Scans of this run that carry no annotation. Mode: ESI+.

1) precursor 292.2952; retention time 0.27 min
mz = [49.935,112.936,114.931,115.077,116.109,118.126,119.129,130.141,160.089,175.177,202.125,203.120,217.183,219.153]
I = [7,8,7,13,9,100,5,6,7,63,5,7,7,7]

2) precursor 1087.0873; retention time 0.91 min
mz = [120.084,166.014,166.089,167.948,253.119,306.073,430.161,478.200,526.087,560.840,693.083,780.824,921.914,922.011,922.820,923.016,924.024]
I = [17,9,22,9,8,8,6,8,10,8,8,9,8,100,5,24,20]

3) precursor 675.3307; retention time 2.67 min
mz = [215.137,227.100,241.131,245.130,269.127,285.121,298.156,332.146,333.143,401.163,500.279,528.276,529.285,546.282,657.336,658.308,672.315,675.330]
I = [10,6,7,5,6,5,6,25,5,6,5,6,6,13,5,9,5,100]

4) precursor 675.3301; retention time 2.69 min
mz = [110.070,148.057,157.109,226.133,227.062,229.119,235.088,240.093,241.080,244.128,245.076,269.122,332.147,430.230,546.286,658.309,659.312,675.330]
I = [6,5,6,5,5,5,10,6,5,9,7,8,23,6,11,16,7,100]

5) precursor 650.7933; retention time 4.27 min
mz = [211.142,227.105,229.119,229.157,230.115,244.131,245.122,317.141,326.202,344.184,361.199,428.212,440.249,582.261,583.265,585.241,590.769,591.271]
I = [37,31,28,80,48,100,30,50,27,50,27,31,30,48,36,28,42,47]

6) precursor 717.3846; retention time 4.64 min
mz = [213.156,229.155,230.114,243.134,245.114,340.181,342.230,381.217,453.259,467.262,508.273,509.281,583.320,584.330,607.340,658.813,693.333,696.834]
I = [33,63,37,17,100,18,20,26,17,18,46,24,36,19,25,19,17,17]

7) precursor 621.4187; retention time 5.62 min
mz = [90.976,131.003,164.116,169.018,193.044,218.137,219.065,223.142,230.247,237.926,261.043,304.907,334.096,444.009,513.009,540.011,540.223,621.418]
I = [12,9,9,8,8,11,10,10,9,9,8,9,11,9,9,8,9,100]

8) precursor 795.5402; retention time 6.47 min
mz = [115.037,154.154,226.950,269.973,272.970,298.159,363.836,412.333,435.012,474.798,482.998,520.054,596.043,622.862,677.047,716.121,721.082,795.546]
I = [11,12,12,12,13,11,13,13,11,11,15,12,14,11,13,16,14,100]

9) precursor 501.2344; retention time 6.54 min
mz = [138.095,242.084,302.250,317.145,318.145,320.151,335.152,336.153,353.164,354.167,357.155,390.697,391.188,407.005,409.189,410.194,418.141,481.186]
I = [11,11,14,61,36,15,88,21,100,18,11,19,11,12,70,20,11,13]

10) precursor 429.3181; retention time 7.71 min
mz = [138.982,142.940,165.054,175.926,193.120,241.071,254.139,256.910,277.226,292.168,296.968,309.272,324.332,327.110,337.218,337.828,418.072,429.319]
I = [8,7,10,10,8,9,8,10,9,8,6,10,7,10,7,7,8,100]

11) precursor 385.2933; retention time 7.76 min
mz = [89.057,115.035,117.055,123.086,146.107,149.131,186.040,202.104,215.051,262.143,287.033,300.163,303.233,324.329,327.305,337.653,382.058,385.290]
I = [8,8,7,7,6,6,6,7,10,8,8,6,6,17,6,6,8,100]

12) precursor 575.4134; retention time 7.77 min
mz = [130.088,135.009,162.050,186.908,205.131,208.820,244.901,280.161,290.174,297.284,316.937,351.293,364.853,366.887,399.108,461.333,558.174,575.413]
I = [12,12,15,14,13,11,11,12,14,15,15,10,14,14,11,12,11,100]

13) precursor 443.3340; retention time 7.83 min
mz = [73.068,128.948,140.963,157.083,163.117,165.089,179.869,182.121,224.103,227.142,261.207,277.214,279.167,283.265,284.258,340.324,399.239,443.336]
I = [11,11,12,11,11,14,11,9,10,8,9,11,9,18,9,26,11,100]

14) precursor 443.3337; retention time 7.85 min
mz = [84.082,105.067,125.099,128.954,165.095,169.088,175.033,177.064,226.145,279.163,283.280,285.267,315.798,338.303,341.317,345.153,400.240,443.334]
I = [12,9,10,9,14,8,10,13,8,9,10,9,9,9,17,11,8,100]

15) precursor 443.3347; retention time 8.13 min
mz = [131.001,157.085,179.216,207.861,217.952,240.852,313.298,325.229,335.159,341.341,347.128,347.257,372.152,375.712,421.351,441.224,441.370,443.334]
I = [12,13,10,10,10,9,15,9,15,11,8,9,11,14,9,14,8,100]

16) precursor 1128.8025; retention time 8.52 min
mz = [140.067,172.035,226.950,256.123,363.987,463.988,464.129,465.355,466.359,467.356,468.423,468.451,518.296,545.017,563.512,682.172,686.453,708.840]
I = [4,5,4,6,5,5,5,100,47,15,7,8,4,5,5,5,4,4]

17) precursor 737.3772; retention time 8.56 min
mz = [86.099,164.014,189.836,234.889,313.232,316.191,332.171,342.201,344.173,371.237,375.289,555.922,592.533,640.926,679.419,680.418,681.423,735.480]
I = [25,16,15,14,14,14,14,16,23,18,14,14,15,14,100,46,23,17]

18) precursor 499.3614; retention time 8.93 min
mz = [80.949,149.092,162.125,184.889,189.092,206.123,252.030,252.123,252.885,255.046,299.189,335.219,335.261,336.179,357.140,414.225,473.296,499.358]
I = [12,12,9,11,8,9,10,9,9,13,9,15,15,13,11,11,10,100]

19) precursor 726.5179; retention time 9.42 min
mz = [175.132,186.127,685.438,686.441,687.443]
I = [4,4,100,52,15]

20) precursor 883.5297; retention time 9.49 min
mz = [184.070,217.114,260.898,272.250,284.193,284.827,310.178,310.994,501.258,525.069,528.313,538.302,545.322,685.432,685.529,708.447,881.695,883.534]
I = [25,14,11,12,13,12,13,12,12,13,12,12,15,36,12,12,14,100]

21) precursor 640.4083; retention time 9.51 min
mz = [157.122,176.066,176.089,177.112,200.119,203.132,210.108,211.096,267.087,271.117,284.998,321.179,335.223,366.224,525.812,637.390,638.400,640.404]
I = [9,10,9,10,11,19,11,16,13,9,9,10,9,9,9,33,17,100]

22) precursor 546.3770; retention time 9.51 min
mz = [137.060,147.050,155.137,183.062,184.068,184.884,191.070,222.106,325.090,342.778,377.186,378.185,434.254,435.253,489.312,543.417,544.360,546.374]
I = [12,13,13,30,13,14,12,14,20,13,14,13,29,23,33,13,19,100]

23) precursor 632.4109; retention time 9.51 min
mz = [167.183,211.092,227.093,262.174,266.137,272.178,273.117,294.171,305.208,308.151,341.197,359.197,364.248,487.345,572.392,573.389,630.395,632.411]
I = [12,15,14,14,22,13,12,12,13,17,13,12,12,12,29,35,26,100]

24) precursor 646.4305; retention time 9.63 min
mz = [223.095,234.149,235.153,241.106,262.146,280.154,281.157,322.173,362.154,414.265,474.286,529.342,534.308,535.306,586.407,587.409,644.415,646.430]
I = [6,17,7,7,6,9,5,5,6,6,10,5,10,8,18,11,12,100]

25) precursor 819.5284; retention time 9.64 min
mz = [87.046,107.055,157.084,184.076,249.904,283.146,314.169,352.904,417.045,478.248,604.582,685.437,686.432,758.489,760.496,782.525,817.482,819.520]
I = [27,28,69,58,25,28,28,25,27,35,43,100,50,31,26,27,35,40]

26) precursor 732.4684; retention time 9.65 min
mz = [146.174,195.004,226.110,229.007,249.109,304.153,306.172,307.165,309.129,322.168,508.223,557.367,591.536,592.521,687.442,688.446,730.453,732.466]
I = [10,24,10,10,15,13,36,12,10,10,10,10,20,13,37,31,13,100]

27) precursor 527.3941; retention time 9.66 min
mz = [109.097,170.098,175.139,184.071,184.892,190.906,241.127,271.979,368.351,368.389,392.287,398.188,409.268,459.069,488.348,494.522,525.433,527.391]
I = [9,8,9,7,12,7,9,10,7,9,8,8,7,7,7,8,7,100]

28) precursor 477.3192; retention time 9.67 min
mz = [153.055,154.059,172.111,182.191,193.084,219.139,236.135,243.193,263.229,288.196,293.175,295.238,311.293,348.214,365.196,417.301,435.506,477.318]
I = [45,10,10,11,11,10,15,10,11,11,9,10,22,10,73,14,9,100]

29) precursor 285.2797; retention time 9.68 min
mz = [115.958,117.057,130.063,146.060,147.067,159.062,162.903,175.064,176.068,186.056,188.072,189.079,192.177,200.072,202.085,233.976,242.115,248.119]
I = [10,9,12,21,25,9,8,100,11,55,21,10,9,10,10,9,9,7]

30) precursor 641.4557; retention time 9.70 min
mz = [139.142,188.140,214.124,216.138,244.132,262.143,263.147,278.139,280.154,284.820,298.166,360.148,410.285,477.318,532.298,584.383,586.409,639.430]
I = [14,16,14,14,19,22,29,28,68,13,29,20,14,100,17,20,19,20]

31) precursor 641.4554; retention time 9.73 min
mz = [216.134,234.148,246.140,262.141,278.140,280.155,298.162,299.162,338.394,408.282,411.324,428.176,474.273,477.322,478.323,584.389,617.884,639.426]
I = [28,30,13,19,23,70,23,15,13,16,15,14,20,100,22,21,15,28]

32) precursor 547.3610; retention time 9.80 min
mz = [119.087,157.084,158.090,164.105,204.056,234.152,255.160,280.150,301.143,302.138,333.327,382.155,413.265,414.269,414.346,487.320,528.538,545.291]
I = [14,78,12,12,11,12,12,12,41,17,11,13,100,25,13,12,12,15]

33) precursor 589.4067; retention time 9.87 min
mz = [74.041,82.944,87.045,96.084,145.185,154.057,189.017,199.130,200.133,257.107,301.145,320.866,368.441,398.313,413.266,414.271,587.463,587.542]
I = [7,8,8,7,7,7,7,100,13,7,7,7,7,6,21,7,7,7]

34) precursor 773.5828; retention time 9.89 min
mz = [175.130,176.139,195.008,197.076,219.167,220.182,233.173,258.083,288.067,291.216,309.809,311.098,336.917,342.770,413.264,708.456,729.500,773.584]
I = [16,10,11,12,19,11,13,10,12,11,10,10,11,11,17,12,10,100]

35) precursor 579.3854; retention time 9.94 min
mz = [57.922,118.081,143.083,193.084,210.048,239.155,243.155,266.145,286.952,411.219,413.265,467.262,468.263,521.308,545.443,577.365,577.442,579.384]
I = [15,15,13,15,13,13,13,15,16,21,22,19,13,21,14,50,15,100]

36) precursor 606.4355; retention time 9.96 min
mz = [169.210,217.122,231.891,235.133,258.146,259.150,276.159,277.164,322.165,336.179,337.183,364.175,382.183,434.291,495.331,603.404,604.406,606.435]
I = [14,57,14,20,34,34,100,18,62,23,15,21,17,38,18,17,13,64]

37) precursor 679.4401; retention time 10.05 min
mz = [221.086,222.091,237.074,239.091,288.103,291.224,342.775,423.283,477.314,551.330,565.297,577.450,607.387,608.395,637.474,663.458,677.418,679.436]
I = [13,14,15,19,14,13,17,17,25,21,24,22,17,21,16,13,33,100]

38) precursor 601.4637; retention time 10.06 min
mz = [90.979,130.158,133.089,138.910,175.005,175.081,176.032,191.114,275.076,281.096,321.255,353.819,367.245,485.912,515.322,515.354,599.402,601.465]
I = [7,6,6,6,6,7,7,6,7,7,7,6,6,7,7,6,9,100]

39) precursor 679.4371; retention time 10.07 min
mz = [193.086,221.079,223.141,229.139,239.090,284.811,477.327,535.456,551.331,552.347,563.350,577.452,607.392,608.400,639.415,663.450,677.410,679.439]
I = [20,22,23,15,17,31,21,19,33,18,15,34,20,19,15,24,85,100]

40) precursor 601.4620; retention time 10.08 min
mz = [132.111,177.122,186.129,186.902,265.986,269.245,284.821,297.143,302.799,304.164,313.709,333.232,402.889,421.253,422.262,520.338,599.702,601.464]
I = [14,13,10,12,9,10,10,11,11,10,11,10,9,29,15,10,12,100]

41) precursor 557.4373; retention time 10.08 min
mz = [135.116,216.104,243.946,279.265,299.309,314.255,316.246,342.237,346.220,347.164,355.289,371.190,410.111,445.245,449.285,501.436,527.509,557.437]
I = [4,4,5,4,4,4,4,5,4,4,5,4,4,4,5,4,4,100]

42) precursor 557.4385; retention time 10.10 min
mz = [117.067,158.964,160.031,184.887,188.138,217.116,232.102,236.127,252.970,277.180,279.142,473.316,487.204,487.441,554.393,555.376,555.887,557.438]
I = [4,5,5,5,5,6,5,4,6,5,4,4,4,5,4,5,5,100]

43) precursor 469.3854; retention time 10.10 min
mz = [110.066,132.990,175.030,184.883,185.893,225.186,235.894,282.149,323.274,355.196,356.080,374.045,393.330,400.267,406.792,429.316,467.401,469.384]
I = [12,9,12,9,9,8,8,9,9,9,8,12,8,8,8,8,8,100]

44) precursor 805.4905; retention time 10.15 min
mz = [149.057,249.113,268.130,415.180,416.184,471.239,472.242,527.301,528.305,563.225,564.237,581.246,583.368,619.290,620.289,675.351,731.419,802.551]
I = [17,17,17,100,24,77,31,62,34,22,21,17,19,25,16,23,26,16]

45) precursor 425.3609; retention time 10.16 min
mz = [116.001,131.090,149.019,181.780,184.893,199.119,275.142,293.222,311.787,346.369,350.283,384.260,384.755,394.929,407.415,410.301,411.760,425.359]
I = [2,2,2,2,1,2,1,1,2,2,2,2,2,1,1,2,1,100]

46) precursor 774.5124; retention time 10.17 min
mz = [105.071,175.134,288.165,295.118,306.164,316.151,334.164,351.183,424.224,445.997,602.369,647.413,660.396,698.399,714.493,718.483,772.488,774.513]
I = [6,4,6,5,6,5,10,4,4,5,5,5,6,5,11,9,11,100]

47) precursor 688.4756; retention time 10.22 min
mz = [57.001,146.073,157.094,251.089,253.103,290.142,308.147,327.152,404.214,464.089,551.508,576.349,577.358,579.303,632.452,685.436,686.454,688.473]
I = [8,8,8,22,8,8,14,8,8,8,14,16,9,11,10,29,31,100]

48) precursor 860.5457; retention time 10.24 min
mz = [135.010,157.124,162.910,190.921,200.119,268.166,312.137,378.199,470.708,480.213,557.373,574.378,619.273,676.347,801.519,856.587,858.515,860.543]
I = [13,12,12,13,12,14,13,12,12,12,16,13,23,12,16,15,26,100]

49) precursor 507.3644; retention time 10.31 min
mz = [87.882,124.093,146.913,177.106,184.883,239.151,244.838,321.169,336.831,343.128,371.190,394.237,395.244,396.243,443.205,505.353,505.406,507.364]
I = [11,11,11,12,20,14,12,13,12,12,11,16,24,12,11,34,12,100]

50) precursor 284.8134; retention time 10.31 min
mz = [118.072,146.060,147.070,166.193,173.060,175.063,176.063,186.054,186.080,187.061,188.070,188.108,200.073,201.073,202.089,214.101,229.099,267.151]
I = [14,20,19,12,12,36,12,100,11,12,11,13,14,20,12,14,11,14]

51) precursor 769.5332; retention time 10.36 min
mz = [105.051,124.118,198.985,266.980,334.159,350.153,361.231,389.203,421.257,421.327,430.297,477.324,478.230,486.343,547.098,602.435,603.454,769.529]
I = [11,12,12,12,11,11,11,17,16,11,14,13,11,17,10,17,13,100]

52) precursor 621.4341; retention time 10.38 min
mz = [82.944,90.978,143.109,176.105,195.056,216.928,220.099,243.946,284.820,288.118,337.287,510.324,511.248,526.332,581.384,619.362,619.419,621.432]
I = [14,13,12,12,13,13,14,15,20,15,14,13,13,13,18,70,21,100]

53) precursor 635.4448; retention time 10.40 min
mz = [158.087,175.059,208.888,247.204,282.239,336.702,363.170,411.196,412.194,461.411,475.309,497.275,521.309,523.326,524.311,632.436,633.429,635.446]
I = [12,14,15,12,12,12,13,22,14,14,24,12,24,20,24,14,61,100]

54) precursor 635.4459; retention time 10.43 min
mz = [157.086,162.046,175.033,226.949,266.881,319.052,363.170,381.144,402.708,419.239,497.281,521.304,522.366,523.328,566.382,632.434,633.428,635.451]
I = [11,13,11,12,12,12,14,11,11,15,13,21,11,17,11,12,28,100]

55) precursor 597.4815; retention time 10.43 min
mz = [86.100,90.976,150.094,158.961,168.891,190.121,264.125,265.122,282.139,307.111,310.308,363.171,371.224,488.294,531.419,595.383,595.451,595.480]
I = [34,49,60,46,35,83,100,56,49,45,55,44,34,75,34,53,41,36]

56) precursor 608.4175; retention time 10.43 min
mz = [146.910,149.140,209.092,221.040,225.077,266.024,282.283,284.813,310.320,337.195,351.239,381.156,495.296,605.398,605.445,606.402,606.423,608.420]
I = [24,22,21,21,34,22,24,21,21,21,21,23,67,66,53,46,30,100]

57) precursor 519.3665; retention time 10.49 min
mz = [158.960,181.124,190.930,199.097,215.141,314.996,389.288,407.243,419.232,445.266,477.335,479.335,515.345,517.215,517.333,517.384,517.499,519.368]
I = [10,8,8,8,8,12,9,31,14,10,9,12,9,12,10,18,8,100]

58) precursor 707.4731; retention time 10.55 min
mz = [109.103,267.181,284.821,422.241,446.715,535.344,595.339,607.391,612.900,646.468,647.468,663.453,663.676,664.447,703.500,704.967,705.452,707.472]
I = [15,16,12,13,15,17,26,17,18,14,20,38,13,19,13,16,23,100]

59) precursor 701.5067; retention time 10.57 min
mz = [147.009,185.116,256.143,313.198,324.842,333.756,400.822,459.835,505.318,513.934,545.286,640.467,646.929,698.457,698.954,699.450,699.972,701.502]
I = [10,10,9,13,9,9,9,9,12,9,10,23,10,14,15,10,11,100]

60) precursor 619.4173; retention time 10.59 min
mz = [90.976,135.006,174.014,199.128,205.159,248.886,284.824,291.194,403.193,408.242,465.252,495.383,507.288,559.519,579.345,617.366,617.501,619.418]
I = [17,19,16,16,19,18,30,30,16,17,28,20,21,24,20,24,18,100]

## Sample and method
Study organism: Homo sapiens
Mass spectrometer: maXis
Study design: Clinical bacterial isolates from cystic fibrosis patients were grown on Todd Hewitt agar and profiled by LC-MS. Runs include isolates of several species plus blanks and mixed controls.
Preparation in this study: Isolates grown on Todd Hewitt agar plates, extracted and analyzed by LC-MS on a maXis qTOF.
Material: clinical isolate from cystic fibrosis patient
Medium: Todd Hewitt agar
Title: CF Strains Todd Hewitt Agar
Keywords: Cystic fibrosis, bacterial isolates
Accession: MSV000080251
